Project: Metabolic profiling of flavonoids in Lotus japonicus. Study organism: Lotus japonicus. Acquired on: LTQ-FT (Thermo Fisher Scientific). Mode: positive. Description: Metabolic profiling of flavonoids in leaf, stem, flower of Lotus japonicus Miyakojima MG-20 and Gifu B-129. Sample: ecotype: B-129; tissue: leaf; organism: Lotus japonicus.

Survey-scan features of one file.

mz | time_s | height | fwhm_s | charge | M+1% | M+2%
798.7874 | 2024 | 2.9e4 | 16 | - | - | -
741.2235 | 2025 | 5.8e4 | 7 | 1 | 32 | 8
825.5969 | 2025 | 4.2e4 | 20 | - | - | -
869.2706 | 2025 | 3.2e4 | 15 | 1 | 41 | -
772.5796 | 2026 | 3.8e4 | 30 | 1 | 18 | -
799.1885 | 2028 | 6.0e4 | 17 | - | - | -
772.9808 | 2029 | 3.8e4 | 12 | - | - | -
772.7803 | 2031 | 4.1e4 | 17 | - | - | -
618.1511 | 2034 | 6.2e4 | 17 | 1 | 20 | -
622.1255 | 2034 | 3.1e4 | 11 | 2 | 48 | -
911.7200 | 2035 | 6.3e4 | 11 | 1 | 25 | -
770.3374 | 2035 | 5.3e4 | 28 | 1 | 40 | 12
595.1650 | 2036 | 5.6e6 | 11 | 1 | 25 | 4
297.5830 | 2036 | 5.9e5 | 10 | 2 | 19 | -
1211.3051 | 2036 | 3.7e5 | 11 | 1 | 60 | 23
298.0825 | 2036 | 5.3e4 | 10 | 2 | 22 | -
297.5803 | 2037 | 2.1e5 | 11 | 2 | 52 | -
433.1130 | 2037 | 1.6e5 | 11 | 1 | 21 | -
1208.2974 | 2037 | 3.8e4 | 10 | 2 | 140 | -
605.6541 | 2037 | 3.2e4 | 11 | 2 | 61 | -
1243.2426 | 2038 | 4.5e4 | 11 | 1 | 59 | -
814.9878 | 2039 | 4.4e4 | 13 | 1 | 34 | 101
1251.2371 | 2039 | 3.2e4 | 11 | - | - | -
617.1477 | 2040 | 2.2e5 | 17 | - | - | -
911.2183 | 2040 | 6.4e4 | 11 | 1 | 49 | -
614.1392 | 2040 | 6.0e4 | 12 | 2 | 58 | -
813.2445 | 2042 | 8.9e4 | 8 | 1 | 43 | 13
610.2127 | 2055 | 3.8e4 | 18 | 1 | 26 | -
595.1654 | 2062 | 3.4e5 | 8 | 1 | 29 | 5
741.2232 | 2077 | 2.5e5 | 9 | 1 | 36 | 8
494.2595 | 2077 | 2.4e5 | 11 | 1 | 23 | 2
459.2224 | 2077 | 2.2e5 | 9 | 1 | 24 | 2
499.2148 | 2077 | 2.1e5 | 10 | 1 | 23 | -
477.2330 | 2077 | 4.9e4 | 10 | 1 | 20 | -
494.2509 | 2077 | 3.1e4 | 9 | 1 | 22 | -
459.2152 | 2077 | 3.1e4 | 9 | 1 | 23 | -
933.2653 | 2081 | 1.6e5 | 9 | 1 | 45 | 16
955.2471 | 2081 | 4.0e4 | 11 | 1 | 52 | 16
378.0350 | 2082 | 4.3e4 | 219 | - | - | -
867.0011 | 2082 | 4.0e4 | 9 | - | - | -
